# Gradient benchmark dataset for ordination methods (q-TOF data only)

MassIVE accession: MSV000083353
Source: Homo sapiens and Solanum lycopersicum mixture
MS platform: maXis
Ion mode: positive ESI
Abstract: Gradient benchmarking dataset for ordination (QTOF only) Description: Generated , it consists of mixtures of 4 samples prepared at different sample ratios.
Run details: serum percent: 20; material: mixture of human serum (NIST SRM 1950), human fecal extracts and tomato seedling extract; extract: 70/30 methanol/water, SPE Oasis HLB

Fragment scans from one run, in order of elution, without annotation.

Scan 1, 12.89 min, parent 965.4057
Other peaks (<10%): 194.110; 798.449
Main peaks (>10%): 519.295; 797.517; 798.519; 799.546

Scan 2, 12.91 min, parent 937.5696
Main peaks (>10%): 181.083; 221.115; 307.196; 659.365; 660.354; 681.340; 775.531; 776.528; 797.511; 798.519; 799.530; 935.169

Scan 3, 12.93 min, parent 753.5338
Other peaks (<10%): 95.087; 121.100; 239.234; 243.210; 317.246; 345.170; 573.491
Main peaks (>10%): 184.072; 261.222; 313.273; 314.276; 335.260; 336.261; 574.484

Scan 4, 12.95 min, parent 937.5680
Main peaks (>10%): 313.279; 314.281; 335.258; 659.362; 660.370; 661.365; 681.346; 682.354; 683.351; 775.534; 776.532

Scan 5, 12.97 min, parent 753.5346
Other peaks (<10%): 135.116; 147.119; 149.133; 159.112; 239.236; 243.209; 262.222; 317.244
Main peaks (>10%): 261.219; 313.273; 314.276; 335.256; 336.262; 573.490

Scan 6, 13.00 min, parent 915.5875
Other peaks (<10%): 109.101; 121.100; 239.239; 243.204; 314.282; 336.262; 369.235; 573.494; 574.488; 591.497; 735.544
Main peaks (>10%): 261.221; 313.273; 335.259

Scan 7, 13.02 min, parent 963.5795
Main peaks (>10%): 313.272; 338.273; 339.284; 377.144; 573.494; 591.505; 683.359; 684.368; 801.529

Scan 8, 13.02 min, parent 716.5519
Other peaks (<10%): 179.109; 266.283; 272.257; 273.181; 506.495; 519.508; 520.517; 536.508
Main peaks (>10%): 184.073; 252.271; 264.268; 265.269; 282.277; 518.491

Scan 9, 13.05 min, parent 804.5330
Other peaks (<10%): 389.252; 599.512; 746.476; 801.590; 802.569
Main peaks (>10%): 146.982; 184.072; 621.481; 622.486; 745.476

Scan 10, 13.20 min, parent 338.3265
Main peaks (>10%): 83.085; 95.084; 97.063; 97.098; 100.073; 107.082; 111.079; 123.114; 135.112; 139.111; 149.132; 158.152; 296.326; 321.316

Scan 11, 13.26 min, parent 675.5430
Other peaks (<10%): 135.116; 163.146; 175.147; 215.178; 247.239; 261.183; 265.251; 311.270; 321.256
Main peaks (>10%): 221.153; 247.170; 339.269; 357.277; 358.280

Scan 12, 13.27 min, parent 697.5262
Main peaks (>10%): 121.104; 189.125; 239.237; 243.173; 244.212; 261.218; 317.239; 323.253; 339.266; 397.278; 414.294; 415.297; 573.487; 574.494

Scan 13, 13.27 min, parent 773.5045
Other peaks (<10%): 97.026; 175.152; 203.056; 277.179; 278.184; 313.275; 432.209; 520.292; 613.441
Main peaks (>10%): 184.073; 495.292; 496.293; 519.294; 773.513

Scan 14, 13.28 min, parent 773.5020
Other peaks (<10%): 109.021; 137.134; 237.231; 277.172; 337.272; 493.260; 495.238; 497.310
Main peaks (>10%): 184.070; 311.262; 495.293; 496.294; 519.289; 520.306

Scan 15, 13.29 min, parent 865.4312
Other peaks (<10%): 195.099; 323.251; 397.283; 697.439
Main peaks (>10%): 697.541; 698.543; 699.532

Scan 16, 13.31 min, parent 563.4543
Main peaks (>10%): 107.083; 121.099; 135.113; 145.099; 149.135; 173.132; 215.179; 216.182; 233.189; 307.228; 308.228; 313.274; 314.274; 334.241

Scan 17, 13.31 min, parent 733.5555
Other peaks (<10%): 95.084; 215.180; 263.192
Main peaks (>10%): 135.119; 147.118; 163.148; 184.070; 195.135; 221.152; 339.268; 357.279; 358.281; 359.291; 360.299

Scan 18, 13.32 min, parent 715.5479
Main peaks (>10%): 107.087; 109.099; 149.131; 163.147; 177.128; 184.075; 195.137; 245.225; 291.193; 323.270; 357.276; 358.281; 359.293; 360.297

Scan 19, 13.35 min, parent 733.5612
Other peaks (<10%): 175.145; 203.176
Main peaks (>10%): 163.148; 184.073; 189.166; 195.137; 249.182; 263.199; 275.199; 357.278; 358.284; 359.294; 360.293; 621.475

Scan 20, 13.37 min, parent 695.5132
Other peaks (<10%): 95.082; 107.086; 149.062; 154.097; 179.066; 191.908; 261.224; 313.276; 340.264; 487.174
Main peaks (>10%): 321.239; 322.244; 573.483; 695.520

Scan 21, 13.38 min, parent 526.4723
Other peaks (<10%): 101.047; 115.039; 179.101; 190.902; 208.205; 236.196; 238.244; 410.076; 490.475
Main peaks (>10%): 224.237; 225.238; 236.237; 237.243; 254.249

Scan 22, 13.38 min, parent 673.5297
Other peaks (<10%): 135.115; 147.115; 215.179; 261.183
Main peaks (>10%): 141.127; 163.149; 245.230; 253.252; 263.236; 281.242; 299.259; 300.254; 357.278; 358.283

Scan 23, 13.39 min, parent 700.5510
Other peaks (<10%): 183.038; 184.070; 239.236; 261.221; 313.270; 520.509; 574.491; 697.523
Main peaks (>10%): 119.086; 252.266; 264.269; 265.270; 282.276; 573.489

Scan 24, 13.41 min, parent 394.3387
Main peaks (>10%): 134.095; 163.072; 250.162; 322.248; 323.266; 392.330

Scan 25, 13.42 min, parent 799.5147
Main peaks (>10%): 109.025; 137.099; 181.081; 184.073; 189.133; 217.127; 337.270; 519.231; 519.291; 520.299; 521.308; 522.316; 523.307; 631.501

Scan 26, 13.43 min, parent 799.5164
Other peaks (<10%): 123.111; 184.072; 185.041; 203.050; 243.085; 335.263; 337.268; 497.323; 499.334; 523.322
Main peaks (>10%): 519.290; 520.293; 521.307; 522.310

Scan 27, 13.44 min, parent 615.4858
Main peaks (>10%): 107.084; 109.098; 121.098; 135.114; 145.100; 147.117; 149.128; 161.133; 261.222; 335.258; 337.271; 523.441; 541.462; 597.487

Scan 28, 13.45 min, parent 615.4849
Main peaks (>10%): 107.083; 121.099; 123.116; 133.101; 135.115; 147.117; 163.144; 261.221; 335.257; 337.270; 338.273; 523.449; 541.455; 597.489

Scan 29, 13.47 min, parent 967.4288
Other peaks (<10%): 521.297
Main peaks (>10%): 799.532; 800.536; 801.536

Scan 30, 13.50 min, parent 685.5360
Main peaks (>10%): 106.066; 109.099; 133.102; 173.127; 261.221; 263.237; 312.267; 331.264; 571.459; 572.470; 573.494; 574.494; 575.492; 683.546

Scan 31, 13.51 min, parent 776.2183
Main peaks (>10%): 167.054; 223.061; 225.043; 285.008; 299.061; 300.063; 355.070; 356.069; 357.066; 359.028; 360.028; 371.098; 372.098; 429.093

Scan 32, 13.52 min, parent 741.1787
Main peaks (>10%): 149.043; 167.054; 221.082; 225.043; 239.093; 281.050; 299.061; 300.061; 341.016; 344.976; 355.068; 359.027; 360.031; 415.040

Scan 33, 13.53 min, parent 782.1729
Other peaks (<10%): 185.075
Main peaks (>10%): 184.072

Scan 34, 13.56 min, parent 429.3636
Other peaks (<10%): 166.096; 187.110; 188.112; 219.135; 247.169; 429.368
Main peaks (>10%): 149.095; 163.110; 165.090; 177.090; 191.105; 205.121; 215.142; 427.301

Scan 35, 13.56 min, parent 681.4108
Main peaks (>10%): 425.157; 457.175; 481.217; 495.262; 513.239; 514.250; 537.273; 551.320; 569.300; 570.301; 591.360; 593.339; 625.367; 626.368

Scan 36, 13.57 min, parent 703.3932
Other peaks (<10%): 228.147; 483.236; 574.489; 575.491; 646.380; 647.356; 690.408
Main peaks (>10%): 184.074; 497.280; 645.364; 671.386; 672.388; 673.395; 689.396

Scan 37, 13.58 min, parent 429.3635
Other peaks (<10%): 137.094; 175.111; 187.110; 201.127; 233.154; 247.169
Main peaks (>10%): 149.096; 163.110; 165.090; 166.094; 177.089; 191.105; 205.121; 219.138

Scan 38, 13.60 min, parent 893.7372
Other peaks (<10%): 163.109; 191.105; 219.138; 431.377
Main peaks (>10%): 165.091; 429.371; 430.375

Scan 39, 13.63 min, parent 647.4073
Main peaks (>10%): 123.044; 147.116; 291.137; 423.172; 424.162; 479.232; 480.236; 505.406; 535.303; 536.298; 537.303; 591.360; 592.372; 593.370

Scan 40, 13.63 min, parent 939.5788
Main peaks (>10%): 659.357; 683.350; 684.353; 777.559

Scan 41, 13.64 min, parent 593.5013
Other peaks (<10%): 95.085; 109.097; 123.116; 137.130; 149.134
Main peaks (>10%): 245.224; 257.245; 263.242; 310.311; 313.273; 314.278; 337.273; 338.277; 575.504

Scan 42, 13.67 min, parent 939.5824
Other peaks (<10%): 313.263; 325.170; 338.272; 497.335; 522.319; 576.513
Main peaks (>10%): 263.236; 347.098; 659.364; 660.361; 683.303; 683.367; 684.360; 777.527

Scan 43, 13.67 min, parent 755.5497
Other peaks (<10%): 121.095; 137.131; 313.225; 314.247; 349.194
Main peaks (>10%): 184.073; 263.238; 313.273; 314.279; 337.270; 338.276; 347.189; 575.502; 576.509

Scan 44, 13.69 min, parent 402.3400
Other peaks (<10%): 108.056; 123.043; 149.059; 149.097; 150.067; 178.094; 191.105
Main peaks (>10%): 136.051; 137.059; 138.065; 163.073; 177.090; 402.346

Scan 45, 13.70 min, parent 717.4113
Other peaks (<10%): 416.320; 514.248; 605.382
Main peaks (>10%): 402.285; 481.241; 497.278; 498.272; 669.402; 670.409; 671.409; 687.417; 702.399; 703.401; 704.407

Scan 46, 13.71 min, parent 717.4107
Other peaks (<10%): 403.298; 416.306; 655.388; 688.425
Main peaks (>10%): 402.290; 481.244; 497.281; 669.405; 670.407; 671.415; 687.411; 702.400; 703.407; 704.404

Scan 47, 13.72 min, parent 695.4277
Other peaks (<10%): 403.204; 565.311; 649.430
Main peaks (>10%): 423.178; 453.181; 479.232; 480.236; 509.248; 535.297; 536.300; 591.361; 592.362; 647.423; 648.427

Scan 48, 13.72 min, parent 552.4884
Other peaks (<10%): 281.272; 550.617
Main peaks (>10%): 250.253; 262.251; 263.252; 280.265

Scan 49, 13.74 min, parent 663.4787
Other peaks (<10%): 383.134; 422.263; 608.394; 645.479
Main peaks (>10%): 421.266; 439.205; 440.208; 495.264; 496.268; 497.274; 551.331; 552.321; 576.461; 607.391

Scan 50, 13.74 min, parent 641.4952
Other peaks (<10%): 106.048; 219.211; 238.254; 267.256; 295.242
Main peaks (>10%): 145.060; 163.070; 237.220; 238.225; 266.247; 294.242; 312.253; 381.273; 399.289

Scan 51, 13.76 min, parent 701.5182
Other peaks (<10%): 184.073; 403.270; 574.487; 575.509; 671.386
Main peaks (>10%): 401.266; 402.268; 573.490

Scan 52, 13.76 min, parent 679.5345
Other peaks (<10%): 173.131; 205.157; 301.218
Main peaks (>10%): 87.043; 95.081; 113.057; 161.137; 203.177; 219.213; 283.242; 301.251; 302.256; 319.262; 551.327

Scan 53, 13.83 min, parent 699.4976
Other peaks (<10%): 95.082; 109.103; 125.014; 183.040; 184.074; 403.270; 480.234; 641.526
Main peaks (>10%): 321.238; 401.266; 402.272; 536.303; 573.486; 574.493

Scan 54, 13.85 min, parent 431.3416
Main peaks (>10%): 137.058; 149.096; 151.074; 163.113; 165.052; 165.089; 166.093; 167.069; 175.113; 177.089; 181.078; 191.106; 207.102; 219.139

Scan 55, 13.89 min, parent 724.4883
Main peaks (>10%): 148.996; 493.253; 495.262; 549.312; 550.310; 551.324; 605.375; 606.378; 607.395; 661.437; 662.442; 679.445; 685.430; 686.437

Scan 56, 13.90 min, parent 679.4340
Main peaks (>10%): 437.187; 439.200; 493.250; 494.255; 495.265; 511.259; 549.313; 550.316; 551.324; 605.374; 606.377; 607.385; 661.437; 662.439

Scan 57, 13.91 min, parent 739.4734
Main peaks (>10%): 304.260; 306.274; 439.197; 495.259; 496.263; 511.260; 512.269; 551.323; 567.323; 568.321; 591.361; 623.383; 624.386; 679.447

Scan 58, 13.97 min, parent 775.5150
Main peaks (>10%): 109.055; 121.101; 127.042; 135.113; 184.070; 193.143; 301.255; 401.265; 424.296; 495.248; 495.293; 496.292; 521.318; 522.312

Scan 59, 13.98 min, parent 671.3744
Other peaks (<10%): 137.059; 139.107; 205.087; 206.158; 207.095; 215.175; 225.045; 355.072; 414.302; 522.385
Main peaks (>10%): 671.383

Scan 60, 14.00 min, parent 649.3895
Main peaks (>10%): 175.112; 307.107; 331.109; 363.173; 387.172; 388.175; 443.233; 481.212; 495.262; 537.278; 538.281; 593.345; 594.338; 647.431
